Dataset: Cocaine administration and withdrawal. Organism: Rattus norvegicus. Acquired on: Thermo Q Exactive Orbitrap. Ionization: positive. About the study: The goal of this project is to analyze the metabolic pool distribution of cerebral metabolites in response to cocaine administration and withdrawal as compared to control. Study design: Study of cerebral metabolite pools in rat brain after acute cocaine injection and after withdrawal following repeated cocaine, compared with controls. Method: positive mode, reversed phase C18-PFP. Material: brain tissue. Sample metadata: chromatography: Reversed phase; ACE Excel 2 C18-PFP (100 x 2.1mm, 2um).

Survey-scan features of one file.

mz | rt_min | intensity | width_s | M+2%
110.2 | 2.60 | 5.5e4 | 2 | -
245.0 | 2.60 | 4.7e4 | 3 | -
775.0 | 2.60 | 4.6e4 | 4 | -
274.0 | 2.60 | 4.5e4 | 2 | -
774.3 | 2.60 | 4.3e4 | 6 | -
629.2 | 2.60 | 4.0e4 | 3 | -
413.2 | 2.60 | 3.9e4 | 2 | -
702.9 | 2.60 | 3.0e4 | 3 | -
698.1 | 2.60 | 3.0e4 | 3 | -
216.2 | 2.60 | 3.0e4 | 4 | -
605.9 | 2.60 | 1.4e5 | 2 | -
384.2 | 2.60 | 6.8e4 | 2 | -
302.0 | 2.60 | 5.2e4 | 3 | -
603.0 | 2.60 | 4.5e4 | 3 | -
657.8 | 2.60 | 4.3e4 | 4 | -
611.0 | 2.60 | 4.1e4 | 4 | -
701.5 | 2.60 | 3.6e4 | 4 | -
291.2 | 2.60 | 3.2e4 | 2 | -
217.1 | 2.61 | 7.2e4 | 3 | -
612.0 | 2.61 | 6.7e4 | 2 | -
586.7 | 2.61 | 6.6e4 | 4 | -
756.8 | 2.61 | 5.9e4 | 3 | -
800.7 | 2.61 | 4.4e4 | 2 | -
707.5 | 2.61 | 4.4e4 | 3 | -
542.1 | 2.61 | 4.1e4 | 4 | -
531.6 | 2.61 | 3.7e4 | 3 | -
598.5 | 2.61 | 3.4e4 | 6 | -
318.4 | 2.61 | 3.3e4 | 2 | -
947.5 | 2.62 | 1.5e5 | 2 | 14
585.2 | 2.62 | 9.4e4 | 3 | -
195.1 | 2.62 | 7.0e4 | 8 | -
481.0 | 2.62 | 5.2e4 | 3 | -
424.2 | 2.62 | 3.6e4 | 3 | -
218.2 | 2.62 | 3.4e4 | 4 | -
709.4 | 2.62 | 3.3e4 | 2 | -
523.7 | 2.62 | 4.7e4 | 2 | -
486.0 | 2.62 | 3.6e4 | 3 | -
598.9 | 2.62 | 3.2e4 | 3 | -
333.1 | 2.63 | 6.9e4 | 2 | -
755.0 | 2.63 | 5.8e4 | 3 | -
